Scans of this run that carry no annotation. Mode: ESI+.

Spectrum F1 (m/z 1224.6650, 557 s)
597.4891, 1.00
598.4913, 0.37
816.5177, 0.14
220.0376, 0.11
817.5245, 0.09
599.4940, 0.07
1224.6663, 0.07
846.5222, 0.06
628.1900, 0.06
152.0706, 0.05
250.0482, 0.05
864.5394, 0.04
1044.6031, 0.04
865.5385, 0.03
1062.6245, 0.03

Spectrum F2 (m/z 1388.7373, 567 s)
599.5049, 1.00
600.5092, 0.47
818.5361, 0.24
220.0383, 0.13
819.5391, 0.13
1388.7415, 0.10
848.5436, 0.10
250.0486, 0.09
601.5134, 0.09
790.2449, 0.08
866.5552, 0.07
268.0595, 0.05
1064.6310, 0.05
466.1315, 0.05
820.5421, 0.05
740.5234, 0.05
1226.6709, 0.05
867.5507, 0.04
152.0717, 0.04
849.5432, 0.04
1065.6392, 0.04
628.1910, 0.04
1227.6904, 0.04
902.5762, 0.03
1370.7184, 0.03
804.5547, 0.03

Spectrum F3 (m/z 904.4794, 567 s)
305.9815, 1.00
603.5370, 0.78
904.4799, 0.66
604.5424, 0.32
306.9831, 0.22
597.4821, 0.15
601.5070, 0.12
598.4783, 0.09
596.4771, 0.09
303.9826, 0.09
220.0355, 0.07
307.9846, 0.07
804.5462, 0.06
786.5033, 0.06
595.4761, 0.06
286.9875, 0.06
621.4870, 0.05
188.0898, 0.05
104.1068, 0.05
599.5019, 0.05
184.0777, 0.04
265.2537, 0.04
304.0811, 0.04
535.1185, 0.04
764.5042, 0.04
888.6033, 0.04
745.4982, 0.04
305.0843, 0.04
351.1472, 0.04
626.2513, 0.04
902.5676, 0.04
802.5318, 0.04
146.9865, 0.03

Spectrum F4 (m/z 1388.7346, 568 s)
599.5046, 1.00
600.5085, 0.39
818.5328, 0.26
220.0376, 0.18
819.5380, 0.11
601.5090, 0.10
848.5459, 0.09
1388.7302, 0.08
250.0486, 0.06
866.5578, 0.06
466.1323, 0.05
152.0705, 0.04
820.5408, 0.04
790.2421, 0.04
448.1241, 0.04
849.5561, 0.04
902.5780, 0.03

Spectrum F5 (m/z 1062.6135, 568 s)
597.4892, 1.00
598.4912, 0.41
220.0371, 0.16
816.5194, 0.12
599.4951, 0.09
466.1317, 0.07
817.5228, 0.07
1062.6158, 0.06
152.0697, 0.05
1026.5923, 0.04
864.5468, 0.04
448.1246, 0.03
846.5300, 0.03

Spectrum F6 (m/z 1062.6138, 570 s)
597.4884, 1.00
598.4919, 0.40
816.5184, 0.15
220.0370, 0.14
599.4970, 0.09
817.5228, 0.09
466.1320, 0.06
1062.6176, 0.04
152.0704, 0.04
250.0474, 0.03
430.1103, 0.03

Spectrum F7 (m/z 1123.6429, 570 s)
1123.6454, 1.00
804.5583, 0.13
957.6181, 0.03
184.0756, 0.03
845.4115, 0.03

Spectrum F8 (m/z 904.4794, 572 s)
305.9816, 1.00
904.4764, 0.39
603.5357, 0.37
306.9821, 0.27
604.5389, 0.18
605.5496, 0.07
303.9862, 0.07
307.9835, 0.06
304.0802, 0.06
743.4650, 0.05
220.0402, 0.05
289.9839, 0.05
95.0855, 0.05
286.9937, 0.04
599.5084, 0.04
802.5273, 0.03
804.5377, 0.03
786.5028, 0.03
902.4731, 0.03
621.4918, 0.03
104.1067, 0.03

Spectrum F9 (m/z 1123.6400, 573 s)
1123.6414, 1.00
804.5565, 0.05
805.5452, 0.04
184.0724, 0.03
979.5949, 0.03
601.5272, 0.03
845.4100, 0.02

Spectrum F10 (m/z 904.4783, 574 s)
305.9809, 1.00
904.4758, 0.51
603.5356, 0.41
306.9839, 0.27
604.5405, 0.17
734.5157, 0.06
601.5176, 0.06
289.9868, 0.05
786.4915, 0.05
605.5435, 0.04
146.9806, 0.04
575.5023, 0.04
902.4741, 0.04
86.0961, 0.04
288.9767, 0.04
307.9837, 0.04
303.9855, 0.03
184.0735, 0.03
104.1074, 0.03
257.9626, 0.03
635.4738, 0.03
286.9908, 0.03

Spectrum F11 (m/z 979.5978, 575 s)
979.5963, 1.00
306.2805, 0.08
699.3588, 0.06
575.5067, 0.03
599.5002, 0.02
307.2826, 0.01
576.4998, 0.01
817.5560, 0.01
353.2630, 0.01
804.5517, 0.01
700.3648, 0.01
975.5410, 0.01
308.2914, 0.01

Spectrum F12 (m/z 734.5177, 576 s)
184.0737, 1.00
734.5201, 0.40
306.2810, 0.37
164.0082, 0.29
590.4885, 0.16
731.4507, 0.13
597.4890, 0.13
575.5032, 0.11
573.4909, 0.10
304.2648, 0.09
120.9649, 0.09
185.0786, 0.09
337.2737, 0.08
95.0900, 0.06
574.4808, 0.06
277.2194, 0.06
731.5756, 0.06
239.2399, 0.05
732.4373, 0.05
263.2289, 0.05
339.2990, 0.05
335.2596, 0.05

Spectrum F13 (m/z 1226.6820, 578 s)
599.5048, 1.00
600.5096, 0.36
818.5338, 0.22
220.0372, 0.13
819.5363, 0.10
601.5087, 0.10
1226.6865, 0.06
628.1863, 0.05
250.0486, 0.05
848.5432, 0.05
866.5577, 0.05
152.0701, 0.04
466.1337, 0.04

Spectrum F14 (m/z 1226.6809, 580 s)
599.5041, 1.00
600.5076, 0.34
818.5348, 0.23
220.0362, 0.12
819.5382, 0.11
601.5164, 0.07
1226.6798, 0.06
848.5465, 0.06
628.1893, 0.06
250.0469, 0.05
610.1757, 0.04
849.5566, 0.04
866.5506, 0.04
820.5450, 0.04
448.1221, 0.03

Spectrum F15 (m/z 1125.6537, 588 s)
1125.6521, 1.00
845.4152, 0.03
337.2713, 0.01
338.2801, 0.01
617.5072, 0.01
163.0580, 0.01
600.5032, 0.01
846.4185, 0.01

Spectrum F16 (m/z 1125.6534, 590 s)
1125.6534, 1.00
845.4160, 0.04
846.4155, 0.02
600.5135, 0.01
337.2765, 0.01
338.2777, 0.01
847.4109, 0.01

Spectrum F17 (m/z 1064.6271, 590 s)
599.5033, 1.00
600.5066, 0.39
818.5327, 0.15
220.0371, 0.13
601.5115, 0.08
466.1321, 0.08
819.5375, 0.07
1064.6288, 0.05
152.0702, 0.04
1028.6062, 0.04
866.5548, 0.04
448.1212, 0.04
430.1119, 0.03
250.0475, 0.03
848.5430, 0.03

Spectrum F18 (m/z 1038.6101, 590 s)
573.4880, 1.00
574.4932, 0.42
220.0365, 0.19
792.5174, 0.17
575.4944, 0.09
793.5175, 0.06
466.1324, 0.04
152.0702, 0.04
1038.6128, 0.04
250.0454, 0.04
430.1078, 0.03

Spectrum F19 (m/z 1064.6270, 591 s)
599.5031, 1.00
600.5064, 0.40
220.0368, 0.17
818.5317, 0.15
601.5098, 0.09
819.5359, 0.07
466.1307, 0.06
1064.6254, 0.05
250.0478, 0.04
152.0699, 0.04
263.2371, 0.03
448.1219, 0.03

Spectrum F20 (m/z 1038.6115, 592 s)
573.4871, 1.00
574.4911, 0.44
220.0362, 0.19
792.5171, 0.16
575.4922, 0.11
793.5202, 0.10
466.1308, 0.08
1038.6177, 0.06
268.0572, 0.05
822.5259, 0.04
250.0467, 0.04
448.1199, 0.04

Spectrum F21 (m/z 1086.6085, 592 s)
488.1136, 1.00
1086.6050, 0.80
390.1367, 0.43
290.0406, 0.31
470.1030, 0.25
489.1162, 0.13
719.4676, 0.10
762.5050, 0.08
242.0192, 0.08
206.0189, 0.08
305.0834, 0.08
452.0882, 0.07
763.5097, 0.07
621.4792, 0.07
888.5319, 0.07
599.5051, 0.07
391.1435, 0.07
622.4833, 0.05
272.0284, 0.05
490.1187, 0.05
329.0829, 0.04
1068.5930, 0.04
804.5229, 0.03
840.5024, 0.03
600.5145, 0.03
471.1067, 0.03
453.0974, 0.03
1069.6006, 0.03

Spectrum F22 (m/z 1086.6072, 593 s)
488.1124, 1.00
1086.6075, 0.79
390.1383, 0.45
290.0397, 0.33
470.1042, 0.27
489.1156, 0.17
762.5001, 0.13
242.0172, 0.11
206.0195, 0.11
391.1414, 0.10
719.4633, 0.09
452.0901, 0.09
305.0825, 0.09
888.5320, 0.08
272.0276, 0.08
621.4866, 0.07
720.4675, 0.07
1068.5875, 0.06
329.0831, 0.06
326.0625, 0.06
599.5051, 0.05
490.1178, 0.05
889.5508, 0.04
763.5140, 0.04
600.5090, 0.04
840.5093, 0.04
291.0430, 0.04
1050.5806, 0.04
164.0101, 0.03
471.0988, 0.03
1069.6010, 0.03
306.0863, 0.03

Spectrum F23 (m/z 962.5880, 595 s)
962.5872, 1.00
681.3461, 0.08
683.3595, 0.07
682.3450, 0.02
684.3635, 0.02
799.5277, 0.02

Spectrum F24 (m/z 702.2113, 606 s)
355.0684, 1.00
184.0722, 0.57
223.0626, 0.53
299.0621, 0.42
356.0693, 0.40
281.0498, 0.36
359.0283, 0.28
266.9987, 0.26
371.1014, 0.25
285.0089, 0.24
225.0438, 0.24
341.0159, 0.23
357.0647, 0.23
429.0862, 0.19
262.2520, 0.13
300.0639, 0.11
282.0480, 0.10
360.0261, 0.10
342.0185, 0.10
372.1014, 0.09
343.0125, 0.09
149.0428, 0.09
373.0984, 0.08
430.0867, 0.08
563.4990, 0.08
286.0067, 0.08
361.0294, 0.07
224.0614, 0.07
297.0806, 0.07
339.2904, 0.06
601.5165, 0.06
603.5294, 0.06
147.0645, 0.05
358.0640, 0.05
298.0837, 0.05
283.0493, 0.05

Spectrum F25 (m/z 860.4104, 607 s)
599.4993, 1.00
600.5015, 0.44
597.4873, 0.30
842.3940, 0.29
825.3959, 0.26
824.3905, 0.26
491.1433, 0.19
245.9226, 0.17
856.3856, 0.17
562.1581, 0.16
439.2215, 0.15
578.1591, 0.15
488.1272, 0.14
490.1419, 0.14
548.1466, 0.14
843.3983, 0.13
857.3827, 0.12
474.1504, 0.11
598.4912, 0.11
826.3988, 0.11
283.0170, 0.11
227.9125, 0.10
229.9280, 0.10
516.1554, 0.10
806.3843, 0.10
781.3448, 0.09
507.1441, 0.09
514.1379, 0.09
472.1291, 0.09
799.3528, 0.09
504.1174, 0.08
437.2086, 0.08
635.4580, 0.08
838.3628, 0.08
767.3733, 0.08
489.1245, 0.08

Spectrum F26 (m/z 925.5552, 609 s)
326.0599, 1.00
290.0385, 0.35
925.5563, 0.24
308.0496, 0.15
206.0177, 0.14
621.4835, 0.13
719.4568, 0.12
599.5017, 0.12
327.0632, 0.09
762.5004, 0.06
164.0073, 0.06
888.5291, 0.05
228.0818, 0.05
720.4630, 0.05
600.5019, 0.04
622.4875, 0.04
906.5436, 0.04
291.0412, 0.03

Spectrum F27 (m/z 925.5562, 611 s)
326.0603, 1.00
290.0394, 0.37
925.5560, 0.22
308.0497, 0.16
206.0180, 0.15
621.4836, 0.12
719.4590, 0.12
599.5018, 0.10
327.0625, 0.10
164.0071, 0.07
888.5305, 0.06
720.4619, 0.05
600.5040, 0.05
228.0850, 0.04
762.5028, 0.04
622.4897, 0.04
291.0416, 0.03

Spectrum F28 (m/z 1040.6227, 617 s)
575.5007, 1.00
576.5042, 0.40
220.0359, 0.16
794.5284, 0.14
795.5335, 0.08
577.5064, 0.08
466.1294, 0.05
1040.6198, 0.05
152.0701, 0.04
250.0457, 0.04
448.1181, 0.03

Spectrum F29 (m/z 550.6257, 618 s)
550.6263, 1.00
298.3483, 0.04
269.9674, 0.03
360.0030, 0.02
323.9756, 0.02
494.0062, 0.02
313.2729, 0.02
271.9565, 0.01
361.9869, 0.01

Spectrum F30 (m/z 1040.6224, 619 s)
575.5012, 1.00
576.5047, 0.38
220.0359, 0.16
794.5299, 0.13
577.5078, 0.09
466.1284, 0.07
795.5352, 0.06
1040.6221, 0.05
152.0704, 0.04
250.0464, 0.03
430.1080, 0.03

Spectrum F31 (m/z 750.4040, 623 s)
709.3784, 1.00
711.3755, 0.52
184.0727, 0.50
710.3794, 0.49
712.3804, 0.20
479.3637, 0.10
577.5140, 0.09
713.3764, 0.07
185.0753, 0.05
480.3689, 0.04

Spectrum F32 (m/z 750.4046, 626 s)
709.3755, 1.00
711.3777, 0.62
184.0719, 0.62
710.3790, 0.50
712.3755, 0.21
577.5154, 0.16
185.0757, 0.10
479.3739, 0.07
313.2688, 0.05
124.9986, 0.04
86.0969, 0.04
578.5194, 0.04
748.6062, 0.04
146.9814, 0.03
693.3430, 0.03
339.2911, 0.03
747.6223, 0.03

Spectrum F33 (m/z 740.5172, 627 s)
306.2783, 1.00
262.2524, 0.55
307.2820, 0.24
164.0069, 0.21
184.0716, 0.20
599.4977, 0.15
544.5040, 0.14
603.5312, 0.14
577.5152, 0.13
740.5135, 0.13
597.4842, 0.11
337.2729, 0.11
601.5155, 0.11
120.9657, 0.10
562.5175, 0.10
697.4728, 0.09
263.2546, 0.09
578.5235, 0.07
280.2636, 0.07
250.2518, 0.06
600.5031, 0.06
724.5696, 0.05
598.4844, 0.05
602.5239, 0.04
698.4772, 0.04
546.5182, 0.04
300.2893, 0.04
308.2842, 0.04
532.5123, 0.03
604.5417, 0.03

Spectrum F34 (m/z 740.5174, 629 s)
306.2783, 1.00
603.5320, 0.66
164.0073, 0.42
599.4980, 0.27
740.5164, 0.26
307.2826, 0.22
577.5173, 0.21
262.2514, 0.18
120.9652, 0.18
604.5377, 0.16
697.4749, 0.16
184.0723, 0.15
578.5229, 0.12
601.5140, 0.12
600.5012, 0.10
337.2720, 0.10
265.2516, 0.08
597.4844, 0.08
544.5059, 0.06
698.4796, 0.06
598.4910, 0.05
308.2922, 0.05
339.2865, 0.04
562.5200, 0.04
602.5181, 0.04
121.1009, 0.03
247.2399, 0.03
579.5226, 0.03

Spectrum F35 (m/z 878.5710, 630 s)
575.5007, 1.00
576.5048, 0.42
188.0910, 0.15
577.5090, 0.10
286.0659, 0.05
206.1007, 0.05
860.5587, 0.04
239.2361, 0.04
878.5720, 0.03

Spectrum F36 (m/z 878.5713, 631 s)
575.5006, 1.00
576.5026, 0.44
188.0906, 0.15
577.5093, 0.08
206.1012, 0.05
286.0674, 0.04
220.0354, 0.04
263.2359, 0.04
878.5701, 0.03

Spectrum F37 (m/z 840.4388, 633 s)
184.0720, 1.00
492.1554, 0.66
577.5165, 0.65
822.4318, 0.46
617.5125, 0.42
804.4197, 0.35
227.9134, 0.31
466.1367, 0.31
823.4343, 0.25
578.5219, 0.23
467.1346, 0.23
566.1898, 0.22
603.5342, 0.20
567.1946, 0.18
493.1554, 0.17
805.4254, 0.16
245.9243, 0.14
576.5099, 0.14
260.9230, 0.13
508.1549, 0.13
306.2767, 0.13
476.1660, 0.13
618.5121, 0.13
518.1686, 0.12
779.3925, 0.12
780.3952, 0.12
495.1609, 0.12
575.5009, 0.11
838.6208, 0.11
556.1558, 0.11
229.9263, 0.10
659.5978, 0.10
511.1680, 0.10
550.1567, 0.10
498.1355, 0.09
525.1434, 0.09

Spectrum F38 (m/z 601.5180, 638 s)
601.5234, 1.00
306.2776, 0.08
81.0703, 0.06
263.2389, 0.06
137.1320, 0.05
135.1154, 0.05
123.1161, 0.05
121.1006, 0.05
147.1167, 0.05
599.4987, 0.05
557.4998, 0.04
109.0995, 0.04
151.1478, 0.04
545.4878, 0.04
93.0708, 0.04
97.1006, 0.03
95.0867, 0.03
304.2664, 0.03
159.1191, 0.03
527.4763, 0.03
119.0872, 0.03
165.1622, 0.03
67.0540, 0.02
134.1038, 0.02
291.2639, 0.02
69.0694, 0.02
319.2565, 0.02
323.2811, 0.02
322.2739, 0.02

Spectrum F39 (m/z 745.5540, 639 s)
603.5322, 1.00
604.5358, 0.39
601.5071, 0.25
605.5386, 0.10
265.2512, 0.10
600.5034, 0.08
184.0725, 0.07
339.2881, 0.06
308.2926, 0.05
602.5101, 0.05
95.0854, 0.04
135.1161, 0.04
121.1012, 0.03
247.2410, 0.03

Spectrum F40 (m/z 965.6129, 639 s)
965.6114, 1.00
683.3525, 0.05
685.3663, 0.05
684.3605, 0.04
686.3708, 0.02

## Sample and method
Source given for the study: food metagenome
MS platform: maXis
Preparation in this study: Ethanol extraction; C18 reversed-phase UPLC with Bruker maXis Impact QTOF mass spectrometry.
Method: C18 RP-UPLC, Bruker maXis Impact QTOF
Extract: ethanol
Material: food
Project: ONR - Human Diet - QTOF
